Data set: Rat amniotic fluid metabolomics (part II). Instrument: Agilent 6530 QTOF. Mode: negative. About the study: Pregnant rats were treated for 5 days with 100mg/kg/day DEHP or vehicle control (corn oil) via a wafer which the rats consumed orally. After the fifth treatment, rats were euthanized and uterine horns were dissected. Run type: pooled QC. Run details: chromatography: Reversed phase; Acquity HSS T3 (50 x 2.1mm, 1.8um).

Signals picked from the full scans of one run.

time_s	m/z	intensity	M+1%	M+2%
1266	198.931	1.2e3	-	-
1266	250.146	3.7e3	19	-
1266	203.886	1.2e3	-	-
1267	250.144	3.7e3	19	-
1267	267.850	1.0e3	-	-
1267	329.850	9.5e2	-	-
1267	503.258	9.4e2	-	-
1267	265.855	1.1e3	-	-
1268	269.212	3.8e3	17	-
1268	265.854	9.7e2	-	-
1268	225.065	2.2e3	-	-
1268	279.866	1.5e3	-	-
1269	219.847	1.2e3	-	-
1269	446.904	1.0e3	-	-
1270	372.901	1.7e3	-	-
1270	280.622	1.8e3	-	-
1271	316.947	1.1e3	-	-
1271	315.254	3.5e3	30	-
1271	285.207	1.7e3	-	-
1271	440.888	1.4e3	-	-
1272	391.286	1.1e3	-	-
1273	154.998	1.2e3	-	-
1274	203.884	1.1e3	-	-
1275	297.151	1.5e3	-	-
1275	415.317	1.6e3	-	-
1275	184.913	1.0e3	-	-
1276	132.941	1.9e3	-	-
1276	219.850	9.5e2	-	-
1277	232.915	2.2e3	-	-
1277	368.889	1.1e3	-	-
1277	508.875	1.1e3	-	-
1278	257.819	9.4e2	-	-
1279	279.165	9.5e2	-	-
1279	288.616	9.5e2	-	-
1280	502.270	1.7e3	-	-
1280	175.958	1.2e3	-	-
1280	265.851	1.0e3	-	-
1281	378.918	2.0e3	-	-
1282	339.216	1.9e3	-	-
1282	215.870	1.3e3	-	-
